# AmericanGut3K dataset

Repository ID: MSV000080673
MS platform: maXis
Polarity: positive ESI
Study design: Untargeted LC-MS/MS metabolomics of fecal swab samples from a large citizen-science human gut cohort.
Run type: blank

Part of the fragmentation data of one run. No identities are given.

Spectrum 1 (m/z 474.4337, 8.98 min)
Peak m/z  Height
===================
98.9848   100
267.1682  41
435.3591  21
355.3233  10
80.9768   8
418.3944  8
363.1689  8
190.1175  7
111.1149  7
234.1510  7
411.3786  7
404.3817  6
131.0741  6
334.1495  6
379.2056  6
139.1462  6
309.0848  6
238.1514  6
266.1252  6
239.1005  5
471.3303  5
436.3561  5

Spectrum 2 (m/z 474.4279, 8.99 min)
Peak m/z  Height
===================
98.9832   100
474.4337  26
267.1717  21
435.3614  17
419.2432  8
307.1027  6
472.3431  6
243.1574  5
80.9735   5
251.0446  5
260.1962  5
283.2645  5
83.0856   4
322.3075  4
81.0294   4
90.0624   4
147.1356  3
393.3215  3
109.1026  3
137.0957  3
174.1026  3
349.0503  3

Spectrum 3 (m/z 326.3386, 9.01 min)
Peak m/z  Height
===================
326.3409  100
324.3250  14
126.0719  10
197.1892  9
310.3075  8
256.2601  8
241.2123  7
112.1121  7
190.1137  6
324.1307  5

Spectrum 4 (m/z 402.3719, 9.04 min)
Peak m/z  Height
===================
402.3764  100
400.3547  16
107.0858  14
121.1013  11
327.1948  11
133.0693  10
110.1018  10
120.0860  10
400.2169  9
109.0997  8
142.0739  7
400.2608  7
382.3148  6
150.0886  6
260.1548  5

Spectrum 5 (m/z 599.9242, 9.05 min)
Peak m/z  Height
===================
227.1988  100
255.2278  92
87.0422   73
597.4377  43
599.9254  40
197.0088  37
228.1973  26
597.9540  22
117.0918  21
256.2353  19
311.2962  19
222.1314  17
353.2212  17
592.4333  17
85.1016   16
345.2101  16
597.4753  16
598.3832  16
170.1014  15
176.1323  15
596.5927  15
174.0746  14

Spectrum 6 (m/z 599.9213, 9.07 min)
Peak m/z  Height
===================
227.2002  100
255.2321  50
87.0428   50
597.4385  27
599.9254  26
283.2641  17
131.0692  16
175.1327  14
228.2007  14
359.2290  12
409.3375  12
157.1217  12
99.1135   12
133.0766  11
309.2827  11
115.1102  10
121.0839  10
200.1484  10
596.5775  10
144.1093  10
275.1958  10
81.0699   9

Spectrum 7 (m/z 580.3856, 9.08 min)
Peak m/z  Height
===================
580.3881  100
255.2325  49
118.0896  22
227.2031  20
177.1168  13
577.3731  12
324.2947  11
578.5042  10
297.2609  9
117.0874  8
282.2761  8
247.8325  8
281.2727  8
460.4443  8
542.0411  8
282.3020  8
457.3409  8
283.1757  7
330.3228  7
350.3467  7
146.0845  7
241.2072  7

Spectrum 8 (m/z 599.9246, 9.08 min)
Peak m/z  Height
===================
227.1985  100
255.2339  82
599.9211  61
199.1719  41
597.4393  36
194.9983  34
228.2234  30
315.2219  27
260.1846  23
302.1958  23
399.2370  23
597.4847  22
270.3142  21
443.2622  20
81.0319   19
569.3196  19
267.1725  18
119.0842  17
127.1449  17
101.0528  16
253.1857  16
387.3044  16

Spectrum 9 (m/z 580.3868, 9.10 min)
Peak m/z  Height
===================
580.3914  100
255.2312  33
227.1972  17
117.0884  13
577.9044  12
460.4521  11
283.2534  10
371.2338  10
578.4116  10
228.2041  10
273.1991  10
282.2800  10
215.1410  9
199.1634  8
258.1444  8
472.4134  8
280.2641  8
313.2820  8
308.2903  8
298.3102  7
234.1665  7
97.1018   7

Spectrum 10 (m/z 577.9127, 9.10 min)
Peak m/z  Height
===================
255.2283  100
233.1737  72
577.9174  64
282.2762  60
575.3745  56
299.3083  55
244.1640  50
186.1246  47
575.4128  47
563.3783  45
117.0899  44
311.3068  43
227.2033  40
324.2929  39
327.3007  38
504.3155  34
115.0776  33
291.2099  33
213.1469  31
311.2439  31
349.2552  31
177.1153  30

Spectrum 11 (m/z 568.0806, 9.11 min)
Peak m/z  Height
===================
565.5667  100
282.2796  75
310.3096  72
566.5699  56
311.3135  20
283.2819  18
299.3069  18
327.3369  18
281.2938  17
309.3224  11
117.0905  10
175.1309  9
300.3060  8
328.3390  5
233.1727  4
227.1979  4
255.2337  3
565.8656  3
108.0862  3
565.3469  3
284.2908  3
312.3122  2

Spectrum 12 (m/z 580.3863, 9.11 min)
Peak m/z  Height
===================
580.3911  100
255.2289  35
215.1454  28
227.1975  18
302.2111  16
399.4193  13
293.2197  12
327.3460  10
176.1300  10
560.3098  9
118.0961  9
177.1133  9
438.1868  9
158.1126  8
297.2648  8
577.9012  8
97.0639   8
289.1873  8
138.0612  8
205.0989  8
256.2383  7
289.0883  7

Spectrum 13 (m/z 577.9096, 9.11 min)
Peak m/z  Height
===================
575.3824  100
117.0900  96
233.1721  70
310.3094  64
255.2313  62
227.2024  58
81.0305   56
244.1651  49
215.1482  45
240.8429  45
577.9089  38
576.3792  37
133.0846  34
256.2336  33
520.4839  33
296.2536  33
315.2016  30
516.5008  29
87.0366   27
360.2525  27
89.0617   27
244.0829  27

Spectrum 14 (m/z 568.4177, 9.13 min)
Peak m/z  Height
===================
565.5651  100
310.3104  67
282.2773  64
566.5714  53
327.3380  21
283.2805  20
117.0890  18
311.3126  17
175.1315  15
281.2928  14
309.3271  13
299.3043  12
300.3002  7
146.1108  4
233.1726  4
328.3389  4
566.4905  4
176.1347  3
115.0738  3
255.2380  3
89.0585   3
547.5631  2

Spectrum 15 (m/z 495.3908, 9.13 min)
Peak m/z  Height
===================
98.9837   100
435.3558  26
267.1693  18
436.3603  8
491.5338  4
225.1104  4
184.1283  4
375.2423  4
116.9927  3
195.1161  3
242.2678  3
493.7714  3
89.0601   3
99.1173   3
177.0477  3
240.0913  3
435.3065  3
133.0863  3
457.3524  3
284.2668  2
404.3876  2
432.4403  2

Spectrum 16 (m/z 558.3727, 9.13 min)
Peak m/z  Height
===================
558.3748  100
124.0830  38
227.1976  23
556.3716  23
504.3265  20
555.4312  19
89.0576   16
256.2313  15
99.0777   14
117.0862  14
279.0884  13
228.2068  13
199.1354  12
275.1113  12
365.2286  12
252.1959  11
125.0838  10
543.7073  10
264.2729  10
87.0443   9
291.2170  9
88.0418   9

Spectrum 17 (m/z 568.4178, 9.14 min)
Peak m/z  Height
===================
565.5676  100
310.3098  78
282.2777  67
566.5667  57
299.3053  26
311.3143  24
327.3400  17
283.2815  16
281.2932  16
117.0900  15
309.3236  11
233.1720  10
175.1310  8
328.3407  5
115.0736  4
204.1535  4
146.1100  4
284.2865  3
135.1016  3
108.0863  3
199.1648  3
137.1066  3

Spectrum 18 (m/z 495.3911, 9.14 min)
Peak m/z  Height
===================
98.9831   100
435.3639  18
267.1642  10
457.3455  8
435.3153  8
453.3469  7
493.2242  7
89.9925   6
221.1368  6
479.4579  5
169.0807  4
436.3547  4
255.2293  4
268.1687  4
169.1808  4
433.3529  4
465.3826  3
490.7756  3
231.1691  3
436.2648  3
437.3588  3
393.3961  2

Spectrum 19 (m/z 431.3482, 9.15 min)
Peak m/z  Height
===================
98.9835   100
431.3543  52
167.0700  18
116.9952  8
151.0749  7
267.1678  7
235.1303  6
315.2376  6
203.1149  5
125.1296  5
403.3389  5
161.0522  5
128.0627  4
230.1596  4
194.0800  4
311.2864  4
169.0720  4
189.0873  4
245.1886  4
357.3655  4
414.3452  4
291.1883  3

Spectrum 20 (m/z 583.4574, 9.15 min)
Peak m/z  Height
===================
583.4512  100
117.0890  17
580.3848  15
401.4221  14
233.1785  14
580.8857  12
204.1555  12
175.1334  11
581.5220  11
545.3621  11
186.1240  9
199.1196  9
241.2494  9
580.5355  9
215.1460  8
580.6219  8
111.1156  8
580.4350  8
351.2267  8
447.5372  8
466.3285  8
296.2770  7

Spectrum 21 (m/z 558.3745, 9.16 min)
Peak m/z  Height
===================
124.0865  100
367.3553  52
558.3802  19
556.3874  14
111.1190  10
131.0691  8
142.1217  8
329.3168  8
90.0576   8
498.4427  8
81.0327   7
236.1529  7
504.3413  7
551.1351  7
556.4412  7
274.2492  7
125.0887  6
87.0426   6
457.2751  6
227.1928  6
228.1991  6
242.0913  6

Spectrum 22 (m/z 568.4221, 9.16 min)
Peak m/z  Height
===================
565.5657  100
282.2788  80
310.3095  67
566.5679  36
327.3344  17
281.2972  16
309.3260  13
283.2820  13
311.3140  9
175.1334  9
117.0890  8
300.3069  7
299.3062  5
233.1729  5
328.3382  4
115.0742  3
108.0842  3
204.1512  3
548.5441  3
312.3157  3
565.3728  3
99.0789   2

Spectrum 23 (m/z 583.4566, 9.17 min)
Peak m/z  Height
===================
583.4541  100
581.4348  20
580.3799  12
175.1329  11
215.1426  7
401.4120  7
273.1924  7
177.1165  6
89.0614   6
409.3710  5
402.4070  5
171.1424  4
282.2859  4
331.2286  4
554.3733  4
580.3115  4
233.1709  4
166.1268  4
580.5446  4
123.1184  4
296.2627  4
228.8158  4

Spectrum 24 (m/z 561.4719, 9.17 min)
Peak m/z  Height
===================
310.3079  100
282.2776  99
559.3837  50
367.3563  49
227.1975  27
309.3262  26
124.0882  25
281.2920  22
368.3613  20
558.8814  14
89.0592   13
299.3147  9
204.0478  9
515.3235  8
439.3680  8
327.3271  8
145.0899  7
228.2037  7
219.0866  7
558.3852  7
87.0453   6
124.0679  6

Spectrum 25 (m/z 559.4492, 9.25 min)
Peak m/z  Height
===================
227.2007  100
228.2062  21
255.2280  11
124.0850  10
199.1667  7
283.2650  6
171.1382  5
284.2639  5
229.2110  4
556.3626  3
393.3185  2
203.1265  2

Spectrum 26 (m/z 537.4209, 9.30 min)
Peak m/z  Height
===================
282.2762  100
283.2851  72
281.2935  22
299.2990  19
295.2923  17
98.9856   16
253.2659  15
281.0291  15
118.0947  14
356.0741  14
145.0809  13
474.4574  13
109.1020  13
239.1625  13
298.2781  13
494.7613  13
534.4590  12
315.2808  12
327.1911  12
437.3603  12
133.0846  11
284.2870  11

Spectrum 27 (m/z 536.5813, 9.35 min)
Peak m/z  Height
===================
282.2798  100
284.2955  45
283.2780  35
283.2585  33
516.4372  26
203.1253  24
281.2963  22
225.0350  21
299.3092  20
95.0858   17
96.0848   17
251.0388  16
255.2299  16
299.2717  16
170.1919  15
205.1971  15
408.0192  14
87.0486   13
251.2426  13
277.2610  13
533.3299  13
393.2195  12

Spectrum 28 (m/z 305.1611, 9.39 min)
Peak m/z  Height
===================
303.1019  100
303.1364  94

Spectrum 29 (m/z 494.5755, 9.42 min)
Peak m/z  Height
===================
98.9822   100
435.3486  17
267.1640  12
330.8360  6
95.0833   6
99.0773   6
436.3693  5
467.3595  4
169.1937  4
87.0437   3
171.1373  3
247.1485  3
295.2329  3
205.1068  3
268.1759  3

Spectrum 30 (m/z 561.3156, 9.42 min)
Peak m/z  Height
===================
559.3847  100
310.3097  60
124.0862  56
282.2809  40
281.2903  23
559.5222  13
515.3035  12
498.3586  10
125.0480  8
307.7691  8
444.8551  8
175.1271  8
559.2964  8
83.0827   8
366.3047  7
349.3461  6
386.1069  6
87.0421   6
558.3495  6
309.2934  6
125.0844  5
429.2824  5

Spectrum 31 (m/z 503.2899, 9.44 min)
Peak m/z  Height
===================
457.2784  100
501.3364  77
487.3112  66
501.4732  66
169.1185  58
310.2815  57
360.4271  55
349.1923  51
399.2221  43
245.2134  38
311.3027  36
420.4220  36
173.0209  34
473.4764  34
501.4174  30

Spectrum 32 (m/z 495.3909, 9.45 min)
Peak m/z  Height
===================
98.9828   100
267.1724  26
435.3562  17
116.9941  11
100.1173  6
375.4020  6
479.4841  6
87.0431   5
315.1645  5
435.2937  5
268.1717  4
492.4387  4
103.0385  4
283.1715  4
487.2955  4
101.0592  4
493.2147  4
261.1657  4
285.1852  4
371.3025  4
401.0264  3
341.2851  3

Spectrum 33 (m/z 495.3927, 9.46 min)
Peak m/z  Height
===================
98.9828   100
267.1754  23
435.3644  19
203.1238  9
478.4921  7
268.1753  6
493.5536  6
99.1132   5
318.7909  5
95.0829   5
266.9878  5
133.0842  5
436.3680  5
469.7073  5
116.9934  5
282.2780  5
240.2716  4
375.3908  4
169.1933  4
435.7060  4
230.8667  4
409.1775  3

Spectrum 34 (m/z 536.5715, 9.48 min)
Peak m/z  Height
===================
282.2780  100
283.2766  46
98.9858   36
281.2975  35
256.2621  20
533.3472  20
534.5605  18
437.3098  15
100.0731  14
284.3009  14
325.3233  14
533.4625  14
207.1417  13
380.4338  13
263.2768  12
299.3132  12
476.3106  12
103.1294  11
285.2967  11
522.5192  10
340.3519  10
87.0416   8

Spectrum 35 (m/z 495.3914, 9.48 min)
Peak m/z  Height
===================
98.9831   100
435.3625  44
267.1711  27
436.3573  27
195.1881  8
97.0987   8
475.4230  8
481.3186  7
297.1399  7
99.0776   6
425.2096  5
457.3390  5
478.4989  5
493.2169  5
433.4467  5
226.8884  4
289.1412  4

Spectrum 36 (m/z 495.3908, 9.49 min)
Peak m/z  Height
===================
98.9830   100
435.3580  29
267.1706  28
457.3394  10
436.3570  9
270.3164  7
116.9970  5
476.3984  5
480.4974  4
256.2364  4
285.1791  4
492.8592  4
492.5403  4
100.9855  4
246.8033  4
149.1337  4
268.1774  4
355.1851  4
177.1565  3
283.1668  3
297.1558  3
375.3521  3

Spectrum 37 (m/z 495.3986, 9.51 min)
Peak m/z  Height
===================
98.9840   100
267.1703  43
435.3601  33
87.0448   20
189.8691  7
267.1258  7
155.0110  6
255.2310  6
436.3619  6
477.3991  5
493.2401  5
492.4507  5
261.1651  4
453.3710  4
457.3616  4
493.1496  4
177.1078  4
133.0925  4
265.1207  4
477.2257  4
492.4002  4
492.5449  3

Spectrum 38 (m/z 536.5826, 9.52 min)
Peak m/z  Height
===================
536.5755  100
284.2932  15
282.2803  14
101.0707  6
283.2849  6
281.2922  5
235.1570  4
281.2617  4
478.9146  4
228.1050  4
389.2408  4
534.3447  3
255.2301  3
285.9666  3
477.3140  3
173.1491  3
533.5265  3
195.1936  3
228.2374  3
531.3014  2
533.4354  2
369.1292  2

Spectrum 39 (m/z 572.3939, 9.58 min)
Peak m/z  Height
===================
572.3948  100
283.2574  24
569.4621  15
255.2262  13
569.3287  13
121.0632  13
257.2337  13
468.0656  13
527.3375  12
469.3362  10
89.0544   10
175.0680  10
221.1335  10
570.3911  10
216.1693  9
183.1712  9
211.2014  9
228.1991  9
570.4626  9
102.0801  8
359.2694  8
570.4260  8

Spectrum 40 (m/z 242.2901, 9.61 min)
Peak m/z  Height
===================
85.1007   100
95.0832   40
179.1842  29

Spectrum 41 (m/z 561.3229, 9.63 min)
Peak m/z  Height
===================
561.3233  100
559.3849  99
124.0848  71
559.5161  24
98.9808   18
282.2761  17
327.3285  16
125.0784  11
309.3157  10
559.3177  8
171.1005  8
191.0919  8
283.2884  8
299.3083  8
390.1740  8
169.1021  7
500.8365  7
515.3175  7
542.4249  7
230.2430  6
129.0695  6
281.2884  6

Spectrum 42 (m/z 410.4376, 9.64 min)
Peak m/z  Height
===================
410.4319  100
408.3422  13
357.0970  8
163.1474  8
172.1203  8
214.2252  7
213.1564  7
408.2754  6
140.0802  6
381.3450  6
241.1801  4

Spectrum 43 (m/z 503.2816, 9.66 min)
Peak m/z  Height
===================
503.2802  100
501.3783  15
501.3381  10
241.1054  7
312.2969  7
345.2062  7
457.2907  7
484.3551  7
268.3061  7
326.2462  7
370.3210  6
500.4172  6
500.4707  6
435.3488  6
500.3358  5
500.3643  5
486.5678  5

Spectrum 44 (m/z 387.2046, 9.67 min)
Peak m/z  Height
===================
387.1988  100
385.2543  20
341.1986  16
384.9232  10
385.3661  6
325.1633  5
283.1507  5
344.6925  5

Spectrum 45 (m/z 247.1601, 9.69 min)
Peak m/z  Height
===================
124.0867  100
206.1469  11
187.1138  5

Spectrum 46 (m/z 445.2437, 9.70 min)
Peak m/z  Height
===================
443.3251  100
443.2596  74
161.0886  50
267.2656  45
399.2322  43
117.0903  39
93.0698   36
185.1347  32
205.1926  31
432.1898  29
238.2445  27
401.3831  26
110.0335  25
283.3164  24
442.4192  23

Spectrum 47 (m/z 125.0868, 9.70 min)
Peak m/z  Height
===================
124.0851  100
125.0908  17
125.0678  11
124.0388  5

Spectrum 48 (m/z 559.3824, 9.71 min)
Peak m/z  Height
===================
559.3772  100
124.0843  38
557.3512  20
307.3116  18
515.3060  11
331.1828  10
175.1288  10
546.7111  10
199.1657  9
539.3718  8
77.0071   8
87.0447   8
267.1715  8
123.0476  7
256.2430  7
277.2181  7
98.9828   7
302.2917  6
377.2439  6
496.4546  6
261.1714  6
540.3530  6

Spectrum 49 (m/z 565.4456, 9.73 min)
Peak m/z  Height
===================
282.2773  100
310.3044  67
309.3254  57
327.3396  44
311.3058  29
283.2711  25
562.3168  24
563.3846  22
563.3438  21
562.3693  19
227.2027  18
299.3035  18
133.0843  16
285.1292  15
87.0793   13
281.2889  12
497.3974  12
538.5322  12
378.3952  11
459.2970  11
118.0794  10
132.0986  10

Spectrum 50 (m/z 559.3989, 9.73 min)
Peak m/z  Height
===================
124.0867  100
515.3158  29
227.1942  26
473.2814  18
412.2869  17
457.2790  16
218.1531  16
270.3165  14
346.3479  14
556.3608  14
91.0530   13
125.0791  12
474.2318  12
396.3736  12
515.2852  11
435.3327  11
514.3564  10
502.8404  10

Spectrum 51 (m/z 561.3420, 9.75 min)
Peak m/z  Height
===================
559.3831  100
124.0869  37
282.2755  17
299.1479  11
515.3111  11
227.1923  10
230.2211  10
135.0811  10
98.9839   9
546.5338  9
330.3232  9
231.1205  8
469.3060  8
255.2297  8
124.0678  8
230.2492  8
558.3955  8
548.3190  7
559.5094  7
545.5403  6
559.2427  6
429.4339  6

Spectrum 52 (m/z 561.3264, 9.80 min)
Peak m/z  Height
===================
559.3846  100
561.3256  98
124.0848  35
515.3183  28
559.5121  28
390.2811  10
310.3101  10
559.3332  10
311.3118  8
326.0132  7
367.1990  6
431.9420  6
515.2758  6
282.2759  6
395.3810  5
458.2869  5
523.3871  5
98.9835   5
309.3236  5

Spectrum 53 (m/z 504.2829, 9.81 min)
Peak m/z  Height
===================
504.2809  100
142.9368  65
411.2758  60
351.7095  57
145.0980  43
199.0978  43
365.2769  43
502.4702  41
133.0974  38
241.1066  35
347.8289  35
275.0834  33
383.2676  33
501.3260  32
445.3335  29
468.1252  27

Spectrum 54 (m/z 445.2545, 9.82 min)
Peak m/z  Height
===================
443.2993  100
443.3301  86
442.4585  23
175.1300  22
203.1764  17
369.2287  16
399.2390  16
438.4633  16

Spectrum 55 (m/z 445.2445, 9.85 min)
Peak m/z  Height
===================
445.2391  100
443.2874  25
443.3375  19
399.2322  10
346.1958  7
443.2520  5
135.1161  4
329.1961  4
443.4032  4
442.7172  3

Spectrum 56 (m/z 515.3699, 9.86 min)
Peak m/z  Height
===================
283.2602  100
327.2118  76
512.5007  71
99.0772   65
170.0794  65
512.5347  65
513.4220  57
119.0861  51
513.2994  45
412.2730  39
447.2554  39
512.3983  39

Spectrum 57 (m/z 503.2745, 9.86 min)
Peak m/z  Height
===================
503.2818  100
343.8634  7
458.2783  7
501.5845  7
236.1930  6
425.3092  5
133.0846  5
350.3246  5
488.3413  5
353.3154  4
454.3612  4
457.2734  4
400.2387  4

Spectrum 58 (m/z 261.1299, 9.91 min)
Peak m/z  Height
===================
261.1298  100
241.2636  12
227.8692  7
217.0667  7
242.1007  5

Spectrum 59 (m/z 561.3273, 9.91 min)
Peak m/z  Height
===================
561.3290  100
559.3840  86
559.5291  13
124.0859  11
458.2987  11
544.7908  8
388.3425  8
167.0609  7
310.3065  7
281.3030  7
480.3210  6
517.3205  6
558.4001  6
282.2884  5
399.2322  5
559.2869  5
327.3359  5
559.4800  5
301.0645  4
515.3188  4
516.2759  4
283.2836  4

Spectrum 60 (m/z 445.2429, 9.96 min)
Peak m/z  Height
===================
445.2379  100
443.2951  74
428.6621  9
264.1874  6
343.1953  6
443.3921  6
109.1014  5
355.3730  4

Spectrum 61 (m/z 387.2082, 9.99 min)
Peak m/z  Height
===================
341.1968  100
385.2574  68
130.0287  56
385.3142  45
372.2263  35
225.1044  30
80.9485   19
365.3634  19

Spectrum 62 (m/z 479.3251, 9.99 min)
Peak m/z  Height
===================
479.3274  100
98.9816   33
477.4175  11
87.0266   9
261.2609  8
116.9707  8
283.2733  8
453.1572  7
189.1465  7
311.1270  7
174.1119  6
435.2035  6
436.3655  5

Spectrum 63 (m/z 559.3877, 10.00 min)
Peak m/z  Height
===================
559.3851  100
515.3154  15
557.3639  9
516.2990  9
293.0417  8
216.1731  7
556.3721  7
557.3225  7
227.1972  6
458.2936  6
401.2203  6
87.0422   6
124.0869  6
469.2402  5
551.3718  5
